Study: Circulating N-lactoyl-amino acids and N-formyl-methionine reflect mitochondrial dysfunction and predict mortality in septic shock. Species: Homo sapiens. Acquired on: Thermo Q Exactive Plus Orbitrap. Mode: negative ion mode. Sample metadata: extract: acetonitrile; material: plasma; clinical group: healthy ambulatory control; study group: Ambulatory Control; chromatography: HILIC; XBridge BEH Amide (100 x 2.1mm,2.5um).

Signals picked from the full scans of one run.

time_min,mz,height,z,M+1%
4.26,283.164,2.4e5,-,-
4.26,215.073,2.1e5,-,-
4.26,252.083,1.6e5,-,-
4.26,210.932,1.3e5,-,-
4.26,294.094,1.0e5,-,-
4.26,226.075,9.7e4,-,-
4.26,229.048,9.2e4,-,-
4.26,188.093,7.8e4,-,-
4.26,306.049,6.4e4,-,-
4.26,125.900,5.6e4,-,-
4.26,294.993,5.1e4,-,-
4.26,250.981,5.0e4,-,-
4.26,195.906,4.3e4,-,-
4.26,141.029,3.9e4,-,-
4.26,74.033,3.8e4,-,-
4.26,242.985,3.5e4,-,-
4.28,91.051,5.0e5,-,-
4.28,233.078,4.6e5,-,-
4.28,172.958,3.2e5,-,-
4.28,143.046,3.1e5,-,-
4.28,124.002,2.7e5,-,-
4.28,296.074,1.5e5,-,-
4.28,119.045,1.3e5,-,-
4.28,166.984,9.9e4,-,-
4.28,217.976,7.1e4,-,-
4.28,99.957,7.0e4,-,-
4.28,155.046,6.8e4,-,-
4.28,182.049,6.4e4,-,-
4.28,201.053,5.6e4,-,-
4.28,231.068,5.4e4,-,-
4.28,187.019,4.9e4,-,-
4.28,113.061,4.3e4,-,-
4.28,115.051,3.9e4,-,-
4.30,103.015,5.5e5,-,-
4.30,541.265,3.3e5,1,26
4.30,220.063,2.1e5,-,-
4.30,303.018,1.3e5,-,-
4.30,383.024,9.3e4,-,-
4.30,111.056,6.2e4,-,-
4.30,196.994,5.6e4,-,-
4.30,106.986,5.3e4,-,-
4.30,138.988,3.9e4,-,-
4.30,118.005,3.0e4,-,-
4.32,155.002,6.9e5,-,-
4.32,153.030,6.7e5,1,7
4.32,265.044,6.1e5,-,-
4.32,301.021,3.8e5,-,-
4.32,306.058,2.4e5,-,-
4.32,253.108,2.4e5,-,-
4.32,325.065,2.1e5,-,-
4.32,487.132,1.8e5,-,-
4.32,509.113,1.4e5,-,-
4.32,328.040,1.2e5,-,-
4.32,244.059,1.2e5,-,-
4.32,347.047,9.9e4,-,-
4.32,379.034,9.2e4,-,-
4.32,407.069,7.1e4,-,-
4.32,327.024,7.1e4,-,-
4.32,110.025,6.3e4,-,-
4.32,200.104,5.7e4,-,-
4.34,175.018,3.9e5,-,-
4.34,427.085,3.9e5,-,-
4.34,449.068,1.9e5,-,-
4.34,384.080,1.7e5,1,22
4.34,251.114,1.5e5,-,-
4.34,156.012,7.2e4,-,-
4.34,327.044,7.1e4,-,-
4.34,261.124,4.9e4,-,-
4.34,159.066,3.4e4,-,-
4.34,417.213,3.3e4,-,-
4.36,389.021,5.2e5,1,10
4.36,139.026,3.9e5,-,-
4.36,184.013,2.8e5,-,-
4.36,96.021,2.7e5,-,-
4.36,97.005,2.7e5,-,-
4.36,367.039,1.8e5,-,-
4.36,254.080,1.3e5,-,-
4.36,242.972,1.2e5,-,-
4.36,446.980,9.7e4,-,-
4.36,300.952,7.9e4,-,-
4.36,267.994,6.8e4,-,-
4.36,268.990,6.2e4,-,-
4.36,122.000,5.9e4,-,-
4.36,308.983,5.5e4,-,-
4.36,325.096,5.5e4,-,-
4.36,304.016,5.2e4,-,-
4.36,404.995,4.0e4,-,-
4.36,90.992,3.4e4,-,-
4.36,527.213,3.0e4,-,-
4.38,146.046,5.7e5,-,-
4.38,240.975,3.5e5,-,-
4.38,204.998,2.2e5,-,-
4.38,265.019,2.2e5,-,-
4.38,217.052,1.4e5,-,-
4.38,595.026,8.3e4,-,-
4.38,613.360,8.1e4,-,-
4.38,471.024,6.9e4,-,-
4.38,369.004,6.6e4,-,-
4.38,322.978,6.1e4,-,-
4.38,216.056,5.1e4,-,-
4.38,344.959,5.0e4,-,-
4.38,539.250,4.9e4,-,-
4.38,226.980,4.6e4,-,-
4.38,287.001,4.5e4,-,-
4.38,298.933,4.5e4,-,-
4.38,186.987,4.5e4,-,-
4.38,141.022,4.4e4,-,-
4.38,429.025,4.3e4,-,-
4.38,404.981,3.8e4,-,-
4.38,161.992,3.5e4,-,-
4.40,325.040,7.7e4,-,-
4.40,201.038,6.7e4,-,-
4.40,176.994,6.7e4,-,-
4.40,289.069,5.6e4,-,-
4.40,207.087,5.4e4,-,-
4.40,300.039,5.1e4,-,-
4.40,243.995,4.5e4,-,-
4.40,135.971,4.0e4,-,-
4.42,216.088,2.5e5,-,-
4.42,219.077,2.5e5,-,-
4.42,158.082,2.2e5,-,-
4.42,303.072,1.8e5,-,-
4.42,415.197,9.7e4,-,-
4.42,347.022,7.7e4,-,-
4.42,144.030,7.3e4,-,-
4.42,156.965,6.8e4,-,-
4.42,261.029,6.7e4,-,-
4.42,238.968,4.4e4,-,-
4.42,102.038,3.9e4,-,-
4.42,222.013,3.7e4,-,-
4.44,155.002,6.3e5,-,-
4.44,212.090,5.5e5,1,9
4.44,85.005,5.5e5,-,-
4.44,194.906,2.8e5,-,-
4.44,174.077,2.1e5,-,-
4.44,170.080,1.9e5,-,-
4.44,233.026,1.6e5,-,-
4.44,188.046,1.6e5,-,-
4.44,213.088,1.2e5,-,-
4.44,252.083,1.1e5,-,-
4.44,283.164,9.3e4,-,-
4.44,143.071,7.8e4,-,-
4.44,294.093,6.6e4,-,-
4.44,156.066,6.5e4,-,-
4.44,197.049,5.4e4,-,-
4.44,235.023,5.0e4,-,-
4.44,214.070,4.6e4,-,-
4.44,228.064,4.6e4,-,-
4.44,143.916,4.6e4,-,-
4.44,138.023,4.4e4,-,-
4.44,250.981,4.4e4,-,-
4.44,125.900,3.9e4,-,-
4.44,318.055,3.7e4,-,-
4.44,215.065,3.4e4,-,-
4.46,146.082,2.2e5,-,-
4.46,172.062,1.3e5,-,-
4.46,174.041,1.2e5,-,-
4.46,220.028,8.7e4,-,-
4.46,227.129,5.6e4,-,-
4.46,210.075,3.8e4,-,-
4.46,188.939,3.5e4,-,-
4.48,222.937,8.7e4,-,-
4.48,262.955,7.7e4,-,-
4.48,220.945,6.3e4,-,-
4.48,300.084,4.6e4,-,-
4.48,352.946,3.1e4,-,-
4.50,171.041,5.6e5,-,-
4.50,161.065,4.3e5,1,13
4.50,246.981,2.5e5,-,-
4.50,152.996,1.8e5,-,-
4.50,204.971,1.7e5,-,-
4.50,282.156,1.3e5,-,-
4.50,218.020,1.2e5,-,-
4.50,189.067,1.2e5,-,-
4.50,286.974,1.1e5,-,-
4.50,182.043,1.0e5,-,-
4.50,328.984,9.9e4,-,-
4.50,242.065,8.6e4,-,-
4.50,253.119,8.3e4,-,-
4.50,236.971,7.0e4,-,-
4.50,345.016,5.4e4,-,-
4.50,205.035,5.2e4,-,-
4.50,270.943,4.7e4,-,-
4.50,368.977,3.8e4,-,-
4.50,224.934,3.5e4,-,-
4.50,198.976,3.5e4,-,-
4.50,196.983,3.3e4,-,-
4.50,320.971,3.1e4,-,-
4.52,161.046,7.0e5,-,-
4.52,137.036,6.8e5,1,7
4.52,82.954,5.4e5,-,-
4.52,311.116,4.9e5,-,-
4.52,260.023,4.6e5,-,-
4.52,211.082,4.3e5,-,-
4.52,283.078,3.4e5,1,10
4.52,223.020,2.0e5,-,-
4.52,282.005,1.9e5,-,-
4.52,93.046,1.8e5,-,-
4.52,381.152,1.3e5,-,-
4.52,252.089,1.3e5,-,-
4.52,127.001,1.2e5,-,-
4.52,220.083,1.1e5,-,-
4.52,249.079,9.2e4,-,-
4.52,255.035,8.7e4,-,-
4.52,157.037,7.7e4,-,-
4.52,117.929,6.8e4,-,-
4.52,194.067,6.8e4,-,-
4.52,250.987,6.1e4,-,-
4.52,200.986,5.8e4,-,-
4.52,304.044,5.6e4,-,-
4.52,309.100,5.3e4,-,-
4.52,126.056,3.9e4,-,-
4.52,364.009,3.8e4,-,-
4.52,280.979,3.7e4,-,-
4.52,177.058,3.6e4,-,-
4.52,410.987,3.2e4,-,-
4.54,130.051,8.8e5,-,-
4.54,300.112,5.7e5,1,9
4.54,138.017,2.8e5,-,-
4.54,198.038,2.4e5,-,-
4.54,173.994,1.9e5,-,-
4.54,220.020,1.8e5,-,-
4.54,98.949,1.5e5,-,-
4.54,337.125,1.3e5,-,-
4.54,193.035,1.1e5,-,-
4.54,176.056,6.7e4,-,-
4.54,233.057,5.9e4,-,-
4.54,100.077,4.8e4,-,-
4.54,100.946,4.8e4,-,-
4.54,285.062,4.3e4,-,-
4.54,117.031,4.2e4,-,-
4.54,336.011,3.5e4,-,-
4.54,156.029,3.4e4,-,-
4.54,204.051,3.0e4,-,-
4.56,150.039,5.4e5,-,-
4.56,279.089,5.3e5,1,9
4.56,73.030,4.6e5,-,-
4.56,230.047,3.7e5,1,8
4.56,146.046,3.6e5,-,-
4.56,319.077,2.8e5,-,-
4.56,155.046,2.8e5,-,-
4.56,188.036,2.7e5,-,-
4.56,206.002,2.6e5,-,-
4.56,199.059,2.1e5,-,-
4.56,287.068,1.8e5,-,-
4.56,120.996,1.8e5,-,-
4.56,203.037,1.5e5,-,-
4.56,233.021,1.4e5,-,-
4.56,278.093,1.4e5,-,-
4.56,270.039,1.2e5,-,-
4.56,322.009,8.3e4,-,-
4.56,207.999,8.1e4,-,-
4.56,312.050,7.1e4,-,-
4.56,200.043,7.1e4,-,-
4.56,304.084,6.8e4,-,-
4.56,176.036,6.7e4,-,-
4.56,119.031,6.2e4,-,-
4.56,173.026,6.0e4,-,-
4.56,239.092,5.7e4,-,-
4.56,232.026,5.6e4,-,-
4.56,181.037,5.2e4,-,-
4.56,227.079,4.5e4,-,-
4.56,352.043,4.5e4,-,-
4.56,155.033,4.0e4,-,-
4.56,149.041,3.5e4,-,-
4.58,258.075,8.0e5,-,-
4.58,222.098,5.3e5,1,7
4.58,159.030,4.9e5,-,-
4.58,145.014,4.1e5,-,-
4.58,82.030,3.2e5,-,-
4.58,260.072,2.6e5,-,-
4.58,365.120,1.6e5,-,-
4.58,340.125,1.6e5,-,-
4.58,290.068,9.1e4,-,-
4.58,194.046,8.1e4,-,-
4.58,223.009,7.0e4,-,-
4.58,226.033,5.0e4,-,-
4.58,142.999,3.5e4,-,-
4.60,155.002,7.0e5,-,-
4.60,102.020,6.7e5,-,-
4.60,181.009,4.6e5,-,-
4.60,371.149,2.2e5,-,-
4.60,172.062,1.8e5,-,-
4.60,100.041,1.7e5,-,-
4.60,324.094,1.6e5,-,-
4.60,156.053,1.6e5,-,-
4.60,303.669,1.4e5,-,-
4.60,299.098,1.4e5,-,-
4.60,263.012,1.2e5,-,-
4.60,259.013,1.1e5,-,-
4.60,307.084,1.0e5,-,-
4.60,305.023,9.0e4,-,-
4.60,132.030,5.7e4,-,-
4.60,311.061,5.1e4,-,-
4.60,104.027,4.3e4,-,-
4.60,301.060,3.3e4,-,-
4.62,147.066,7.0e5,-,-
4.62,369.134,5.2e5,1,16
4.62,215.104,3.3e5,1,11
4.62,157.025,2.4e5,-,-
4.62,113.036,1.5e5,-,-
4.62,164.978,1.2e5,-,-
4.62,132.996,1.0e5,-,-
4.62,211.001,9.0e4,-,-
4.62,331.071,8.3e4,-,-
4.62,187.109,7.9e4,-,-
4.62,207.051,5.9e4,-,-
4.62,157.050,4.4e4,-,-
4.64,100.986,2.1e5,-,-
4.64,326.125,1.7e5,-,-
4.64,339.110,1.5e5,-,-
4.64,173.057,1.4e5,-,-
4.64,180.060,1.3e5,-,-
4.64,244.032,1.3e5,-,-
4.64,332.145,1.1e5,-,-
4.64,286.079,9.7e4,-,-
4.64,114.936,9.5e4,-,-
4.64,182.989,9.3e4,-,-
4.64,298.097,7.7e4,-,-
4.64,217.119,6.4e4,-,-
4.64,152.048,5.9e4,-,-
4.64,113.061,4.9e4,-,-
4.64,338.114,4.0e4,-,-
4.64,282.057,3.6e4,-,-
4.64,127.051,3.5e4,-,-
4.64,365.136,3.1e4,-,-
4.66,99.007,6.7e5,-,-
4.66,94.981,4.3e5,-,-
4.66,283.030,3.3e5,-,-
4.66,119.017,2.8e5,-,-
4.66,102.056,2.5e5,-,-
4.66,141.067,2.2e5,-,-
4.66,178.072,1.9e5,-,-
4.66,296.099,1.5e5,-,-
4.66,142.996,1.0e5,-,-
4.66,282.034,8.6e4,-,-
4.66,144.975,8.2e4,-,-
4.66,325.077,7.2e4,-,-
4.66,145.062,6.3e4,-,-
4.66,76.970,5.5e4,-,-
4.66,205.052,5.1e4,-,-
4.66,159.078,4.8e4,-,-
4.66,282.083,4.2e4,-,-
4.66,185.093,3.7e4,-,-
4.66,175.025,3.7e4,-,-
4.66,250.075,3.2e4,-,-
4.68,334.126,5.8e5,-,-
4.68,234.976,1.7e5,-,-
4.68,198.114,1.5e5,-,-
4.68,173.082,6.0e4,-,-
4.68,375.152,5.1e4,-,-
4.68,225.088,4.5e4,-,-
4.68,153.017,4.2e4,-,-
4.68,209.067,4.2e4,-,-
4.68,158.046,3.6e4,-,-
4.68,192.088,3.6e4,-,-
4.70,266.014,2.1e5,-,-
4.70,286.017,2.1e5,-,-
4.70,346.038,1.1e5,-,-
4.70,213.113,8.9e4,-,-
4.70,368.020,7.4e4,-,-
4.70,209.057,6.5e4,-,-
4.70,173.093,4.7e4,-,-
4.72,204.014,7.9e5,1,6
4.72,264.035,4.9e5,-,-
4.72,226.058,2.3e5,-,-
4.72,469.056,2.0e5,-,-
4.72,244.006,1.1e5,-,-
4.72,215.050,9.8e4,-,-
4.74,142.087,5.2e5,-,-
4.74,311.666,2.6e5,2,46
4.74,504.132,1.8e5,-,-
4.74,403.122,1.2e5,-,-
4.74,158.939,3.4e4,-,-
4.74,550.174,3.4e4,-,-
4.74,127.999,3.4e4,-,-
4.74,349.051,3.2e4,-,-
4.76,673.192,5.0e5,1,25
4.76,466.205,1.6e5,-,-
4.76,106.044,9.0e4,-,-
4.76,125.900,8.6e4,-,-
4.76,397.116,7.7e4,-,-
4.76,294.993,7.1e4,-,-
4.76,297.145,6.6e4,-,-
4.76,205.119,4.6e4,-,-
4.76,166.013,3.7e4,-,-
4.76,327.070,3.4e4,-,-
4.76,74.033,3.3e4,-,-
4.78,103.040,7.8e5,-,-
4.78,385.088,7.6e5,1,16
4.78,262.070,4.5e5,1,12
4.78,156.991,4.0e5,-,-
4.78,214.102,3.4e5,-,-
4.78,111.031,3.2e5,-,-
4.78,112.015,3.2e5,-,-
4.78,322.065,3.0e5,-,-
4.78,122.000,2.8e5,-,-
4.78,140.023,2.1e5,-,-
4.78,608.048,2.1e5,-,-
4.78,590.109,2.0e5,1,23
